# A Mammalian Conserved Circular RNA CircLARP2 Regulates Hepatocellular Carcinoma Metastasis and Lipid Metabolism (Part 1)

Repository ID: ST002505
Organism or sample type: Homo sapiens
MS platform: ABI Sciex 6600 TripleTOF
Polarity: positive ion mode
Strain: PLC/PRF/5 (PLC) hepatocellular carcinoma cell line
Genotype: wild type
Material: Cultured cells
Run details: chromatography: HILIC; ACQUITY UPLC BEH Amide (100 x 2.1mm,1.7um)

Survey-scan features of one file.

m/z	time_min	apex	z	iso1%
397.165	6.15	2.2e3	-	-
118.086	6.16	1.5e4	1	8
72.080	6.16	6.1e3	-	-
212.101	6.16	6.0e3	-	-
166.053	6.16	4.9e3	-	-
575.128	6.16	3.0e3	-	-
293.084	6.16	2.6e3	-	-
257.124	6.16	2.0e3	-	-
408.133	6.16	1.9e3	-	-
285.155	6.17	1.5e4	-	-
301.080	6.17	1.3e4	-	-
101.059	6.17	1.0e4	-	-
150.058	6.17	8.6e3	-	-
100.074	6.17	4.7e3	-	-
1078.550	6.17	4.5e3	1	58
1056.563	6.17	3.7e3	1	58
550.773	6.17	3.0e3	-	-
204.125	6.17	2.3e3	-	-
122.069	6.17	2.1e3	-	-
345.045	6.17	2.1e3	-	-
120.100	6.17	1.9e3	-	-
109.074	6.17	1.9e3	-	-
799.424	6.18	6.3e3	1	48
236.991	6.18	5.1e3	-	-
156.101	6.18	4.4e3	-	-
821.405	6.18	3.3e3	-	-
432.221	6.18	2.9e3	-	-
663.232	6.18	2.6e3	-	-
362.084	6.19	9.9e3	-	-
226.083	6.19	8.1e3	-	-
421.130	6.19	7.8e3	-	-
641.168	6.19	4.3e3	-	-
580.161	6.19	2.5e3	-	-
505.168	6.19	2.3e3	-	-
523.192	6.20	1.1e4	-	-
678.230	6.20	6.2e3	-	-
713.175	6.20	4.6e3	-	-
456.076	6.20	3.1e3	-	-
185.078	6.20	2.5e3	-	-
921.313	6.20	2.4e3	-	-
879.266	6.20	2.3e3	-	-
555.166	6.21	1.5e4	-	-
441.174	6.21	4.4e3	-	-
302.069	6.21	3.5e3	-	-
522.207	6.21	3.0e3	-	-
762.259	6.21	2.3e3	-	-
559.184	6.21	2.1e3	-	-
595.150	6.21	2.0e3	-	-
86.095	6.22	1.4e4	-	-
526.195	6.22	2.6e3	-	-
403.223	6.22	2.4e3	-	-
923.340	6.22	2.0e3	-	-
537.697	6.23	8.7e3	-	-
802.278	6.23	6.7e3	1	30
535.524	6.23	5.7e3	-	-
1067.376	6.23	4.6e3	1	43
1029.423	6.23	3.3e3	-	-
798.300	6.23	2.2e3	-	-
258.799	6.23	2.1e3	-	-
573.143	6.24	7.8e3	1	37
791.820	6.24	6.0e3	-	-
513.611	6.24	5.8e3	-	-
98.984	6.24	5.4e3	-	-
541.207	6.24	5.1e3	-	-
240.101	6.24	4.7e3	-	-
794.803	6.24	4.1e3	-	-
705.194	6.24	2.9e3	-	-
103.789	6.24	2.0e3	-	-
803.275	6.24	2.0e3	-	-
162.073	6.25	5.9e3	-	-
673.728	6.25	4.4e3	-	-
279.227	6.25	4.4e3	-	-
356.072	6.25	3.4e3	-	-
522.200	6.25	2.9e3	-	-
105.110	6.27	1.4e4	-	-
542.255	6.27	3.1e3	-	-
189.119	6.27	3.0e3	-	-
1108.612	6.27	3.0e3	-	-
199.033	6.27	2.6e3	-	-
270.108	6.27	2.5e3	-	-
83.910	6.28	7.2e3	-	-
198.975	6.28	3.5e3	-	-
1086.309	6.28	3.2e3	-	-
283.108	6.29	7.5e3	-	-
274.088	6.29	5.8e3	-	-
563.191	6.29	4.5e3	-	-
292.105	6.29	3.5e3	-	-
871.260	6.29	3.3e3	-	-
306.088	6.29	3.2e3	-	-
868.274	6.29	2.8e3	-	-
204.121	6.29	2.4e3	-	-
823.185	6.29	2.0e3	-	-
592.190	6.29	2.0e3	-	-
550.116	6.30	7.8e3	-	-
313.099	6.30	7.2e3	-	-
807.213	6.30	4.0e3	-	-
1107.613	6.30	3.6e3	-	-
432.217	6.30	3.4e3	-	-
336.085	6.30	3.3e3	-	-
429.241	6.30	2.6e3	-	-
363.082	6.30	2.4e3	-	-
849.277	6.30	2.0e3	-	-
278.104	6.31	1.1e4	-	-
274.092	6.31	5.1e3	-	-
293.015	6.31	4.1e3	-	-
332.094	6.31	3.5e3	-	-
612.182	6.31	3.5e3	-	-
611.173	6.31	3.3e3	-	-
288.229	6.31	3.2e3	-	-
192.031	6.31	2.5e3	-	-
149.021	6.31	2.0e3	-	-
568.308	6.31	2.0e3	-	-
162.111	6.32	8.4e3	-	-
304.160	6.32	3.1e3	-	-
265.112	6.32	3.0e3	-	-
572.101	6.32	2.9e3	-	-
724.241	6.32	2.3e3	-	-
375.195	6.33	1.2e4	1	26
279.226	6.33	5.6e3	-	-
468.142	6.33	4.8e3	-	-
176.103	6.33	3.6e3	-	-
355.154	6.33	3.2e3	-	-
287.010	6.33	3.1e3	-	-
166.051	6.33	2.8e3	-	-
355.084	6.33	2.8e3	-	-
459.277	6.33	2.7e3	-	-
146.024	6.33	2.6e3	-	-
802.086	6.33	2.4e3	3	207
327.127	6.33	1.9e3	-	-
333.103	6.34	9.7e3	-	-
188.173	6.34	9.5e3	-	-
236.990	6.34	7.2e3	-	-
182.080	6.34	7.1e3	-	-
385.126	6.34	4.4e3	-	-
227.112	6.34	3.6e3	-	-
284.079	6.34	3.4e3	-	-
646.333	6.34	3.4e3	2	61
986.449	6.34	3.1e3	-	-
264.035	6.34	2.7e3	-	-
301.146	6.34	2.6e3	-	-
349.079	6.34	2.5e3	-	-
602.309	6.34	2.3e3	-	-
341.096	6.34	2.1e3	-	-
809.406	6.34	2.0e3	-	-
295.152	6.34	1.9e3	-	-
168.076	6.34	1.9e3	-	-
165.053	6.34	1.9e3	-	-
146.164	6.34	1.8e3	-	-
483.107	6.35	1.4e4	1	19
244.130	6.35	7.3e3	-	-
457.141	6.35	6.2e3	1	24
159.073	6.35	5.2e3	-	-
248.064	6.35	4.5e3	-	-
262.128	6.35	4.5e3	-	-
477.165	6.35	4.3e3	-	-
118.086	6.35	4.3e3	-	-
109.075	6.35	4.2e3	-	-
214.057	6.35	4.0e3	-	-
219.023	6.35	3.8e3	-	-
613.153	6.35	3.5e3	-	-
669.345	6.35	3.2e3	-	-
230.101	6.35	3.2e3	-	-
211.144	6.35	3.0e3	-	-
417.077	6.35	2.9e3	-	-
658.346	6.35	2.8e3	-	-
371.190	6.35	2.7e3	-	-
668.315	6.35	2.4e3	2	42
986.786	6.35	2.4e3	-	-
802.070	6.35	2.2e3	3	223
263.145	6.35	2.2e3	-	-
212.098	6.35	1.9e3	-	-
269.110	6.36	1.3e4	1	22
159.076	6.36	5.6e3	-	-
354.070	6.36	2.9e3	-	-
285.083	6.36	2.8e3	-	-
468.250	6.36	2.6e3	-	-
406.133	6.36	2.2e3	-	-
371.195	6.36	2.0e3	-	-
257.124	6.36	2.0e3	-	-
383.115	6.37	1.4e4	1	20
157.061	6.37	7.8e3	-	-
403.060	6.37	6.1e3	-	-
264.092	6.37	5.8e3	-	-
338.097	6.37	5.0e3	1	20
111.053	6.37	3.4e3	-	-
176.100	6.37	3.3e3	-	-
405.058	6.37	3.2e3	-	-
366.110	6.37	2.4e3	-	-
416.258	6.37	2.0e3	-	-
318.167	6.37	1.9e3	-	-
389.046	6.39	8.5e3	1	18
72.080	6.39	6.5e3	-	-
293.081	6.39	6.0e3	-	-
702.349	6.39	2.3e3	1	39
602.055	6.39	2.2e3	-	-
120.101	6.39	1.9e3	-	-
754.164	6.40	8.5e3	1	29
533.100	6.40	8.4e3	1	18
188.035	6.40	5.3e3	-	-
206.053	6.40	3.9e3	-	-
626.081	6.40	3.4e3	-	-
770.137	6.40	2.6e3	1	27
306.060	6.40	2.2e3	-	-
349.148	6.40	2.2e3	-	-
291.973	6.40	2.2e3	-	-
635.323	6.40	1.9e3	-	-
475.078	6.41	1.2e4	1	14
513.036	6.41	1.0e4	-	-
446.268	6.41	9.9e3	1	27
276.000	6.41	9.5e3	-	-
132.076	6.41	8.3e3	-	-
176.991	6.41	7.5e3	-	-
343.158	6.41	4.8e3	-	-
991.197	6.41	4.4e3	-	-
449.031	6.41	3.0e3	-	-
443.091	6.41	2.7e3	-	-
252.093	6.41	2.7e3	-	-
317.179	6.41	2.2e3	-	-
1007.175	6.41	1.9e3	-	-
497.267	6.41	1.9e3	-	-
246.143	6.41	1.9e3	-	-
431.117	6.42	1.3e4	-	-
453.098	6.42	8.9e3	1	16
965.121	6.42	7.8e3	1	28
712.116	6.42	6.9e3	-	-
949.146	6.42	5.2e3	-	-
728.089	6.42	4.1e3	-	-
690.133	6.42	3.5e3	-	-
315.165	6.42	3.3e3	-	-
230.112	6.42	2.7e3	-	-
491.053	6.42	2.7e3	-	-
371.237	6.42	2.6e3	1	29
495.145	6.42	2.0e3	-	-
337.146	6.42	1.9e3	-	-
987.114	6.43	1.6e4	1	28
702.906	6.43	9.4e3	2	78
617.261	6.43	8.2e3	1	33
766.048	6.43	3.4e3	1	32
173.019	6.43	2.3e3	-	-
98.983	6.43	2.2e3	-	-
742.082	6.43	2.1e3	-	-
62.059	6.43	2.0e3	-	-
713.895	6.43	1.8e3	-	-
405.208	6.45	1.5e4	1	19
367.064	6.45	1.1e4	1	18
1003.089	6.45	3.5e3	1	40
590.119	6.45	2.2e3	-	-
354.126	6.46	1.6e4	-	-
341.143	6.46	7.0e3	-	-
227.031	6.46	3.2e3	-	-
361.137	6.46	3.0e3	1	36
457.184	6.46	1.9e3	-	-
370.102	6.47	4.2e3	1	24
435.207	6.47	2.8e3	-	-
362.081	6.47	1.9e3	-	-
340.060	6.48	5.1e3	-	-
381.077	6.50	1.3e4	1	15
803.408	6.50	2.8e3	1	38
416.221	6.50	1.9e3	-	-
658.065	6.51	5.8e3	-	-
111.055	6.51	4.8e3	-	-
680.042	6.51	2.2e3	-	-
138.102	6.52	1.8e3	-	-
383.162	6.53	3.6e3	1	19
283.041	6.53	3.3e3	-	-
457.140	6.53	2.7e3	-	-
98.974	6.53	1.8e3	-	-
401.213	6.56	7.8e3	1	28
200.039	6.56	4.0e3	-	-
367.118	6.56	3.9e3	1	26
276.153	6.56	3.6e3	-	-
216.014	6.56	2.8e3	-	-
383.089	6.57	2.9e3	-	-
405.019	6.57	2.5e3	-	-
176.091	6.58	8.9e3	-	-
248.111	6.58	3.0e3	-	-
212.053	6.60	1.5e4	-	-
172.059	6.60	1.0e4	-	-
265.086	6.60	7.7e3	-	-
255.064	6.60	3.6e3	-	-
613.054	6.60	2.5e3	-	-
234.034	6.60	2.3e3	-	-
602.038	6.60	2.3e3	-	-
602.290	6.61	3.4e3	2	57
602.543	6.61	3.2e3	2	46
701.862	6.61	3.0e3	2	93
294.049	6.61	2.8e3	-	-
291.067	6.61	2.2e3	-	-
251.074	6.61	2.0e3	-	-
194.032	6.62	2.9e3	-	-
264.089	6.63	9.1e3	-	-
420.191	6.63	1.9e3	-	-
192.024	6.64	6.1e3	-	-
256.094	6.64	5.2e3	-	-
361.057	6.64	3.3e3	-	-
169.071	6.64	2.3e3	-	-
383.038	6.64	2.2e3	-	-
802.385	6.66	6.7e3	3	125
583.343	6.66	4.9e3	1	34
81.044	6.66	4.2e3	-	-
333.058	6.66	3.1e3	-	-
292.176	6.66	2.4e3	2	35
626.359	6.66	2.1e3	1	45
469.150	6.66	2.0e3	-	-
298.097	6.66	1.8e3	-	-
93.044	6.67	1.5e4	1	7
82.051	6.67	3.5e3	-	-
202.088	6.67	2.8e3	-	-
152.031	6.67	2.6e3	-	-
222.029	6.67	2.3e3	-	-
85.028	6.67	1.9e3	-	-
377.201	6.68	1.3e4	1	20
246.078	6.68	1.1e4	-	-
95.060	6.68	1.0e4	1	12
220.018	6.68	7.8e3	-	-
213.098	6.68	4.6e3	-	-
155.598	6.68	4.1e3	-	-
417.047	6.68	3.4e3	-	-
389.049	6.68	3.0e3	-	-
125.088	6.68	2.8e3	-	-
345.127	6.68	2.7e3	-	-
186.097	6.68	2.3e3	-	-
112.086	6.68	2.0e3	-	-
783.388	6.68	1.9e3	1	67
176.054	6.69	9.0e3	-	-
391.193	6.69	8.4e3	-	-
158.044	6.69	8.2e3	-	-
329.145	6.69	6.7e3	1	15
419.112	6.69	5.6e3	-	-
131.033	6.69	3.7e3	-	-
845.495	6.69	3.6e3	1	40
299.082	6.69	3.4e3	-	-
88.038	6.69	3.1e3	-	-
242.076	6.69	2.9e3	-	-
276.164	6.69	2.7e3	-	-
403.227	6.69	2.6e3	-	-
769.361	6.69	2.6e3	3	79
147.606	6.69	2.5e3	-	-
109.735	6.69	2.4e3	-	-
206.055	6.69	2.2e3	-	-
170.040	6.69	2.1e3	-	-
265.110	6.69	2.1e3	-	-
713.369	6.69	1.9e3	1	36
231.096	6.69	1.9e3	-	-
783.709	6.69	1.9e3	3	79
444.242	6.69	1.8e3	-	-
233.076	6.70	1.0e4	-	-
271.033	6.70	1.0e4	-	-
458.233	6.70	7.4e3	1	22
373.205	6.70	5.7e3	1	23
603.246	6.70	3.8e3	-	-
277.037	6.70	2.8e3	-	-
407.174	6.70	2.6e3	-	-
277.101	6.70	2.5e3	-	-
116.033	6.70	2.4e3	-	-
423.253	6.70	2.4e3	-	-
126.102	6.70	2.4e3	-	-
367.196	6.70	2.3e3	-	-
233.113	6.70	2.2e3	-	-
429.158	6.72	1.4e4	-	-
445.131	6.72	9.5e3	1	21
480.258	6.72	2.6e3	1	31
400.148	6.72	2.4e3	-	-
129.102	6.72	1.8e3	-	-
417.207	6.73	1.1e4	1	28
786.162	6.74	7.2e3	1	38
313.113	6.74	6.4e3	1	23
301.043	6.74	3.0e3	-	-
348.068	6.74	2.9e3	-	-
795.279	6.74	2.9e3	-	-
808.142	6.74	2.9e3	-	-
243.025	6.74	2.5e3	-	-
285.068	6.75	1.6e4	1	12
333.176	6.75	1.4e4	1	16
263.086	6.75	1.3e4	-	-
262.127	6.75	5.5e3	-	-
245.075	6.75	2.6e3	-	-
439.100	6.75	2.5e3	-	-
371.130	6.75	2.0e3	-	-
355.153	6.76	5.0e3	1	24
149.021	6.78	2.3e3	-	-
111.057	6.79	4.5e3	-	-
791.361	6.79	2.8e3	1	40
194.032	6.79	2.2e3	-	-
369.062	6.79	2.1e3	-	-
337.087	6.80	2.3e3	-	-
385.127	6.80	1.9e3	-	-
666.129	6.81	1.5e4	1	27
635.096	6.81	6.4e3	1	26
688.110	6.81	5.0e3	1	29
710.093	6.81	1.9e3	1	34
325.056	6.82	4.8e3	-	-
333.568	6.82	3.6e3	-	-
242.078	6.82	3.4e3	-	-
649.101	6.82	3.0e3	-	-
304.112	6.85	1.2e4	1	18
233.114	6.85	3.9e3	-	-
459.165	6.85	3.7e3	-	-
452.209	6.85	2.6e3	1	24
375.150	6.85	1.8e3	-	-
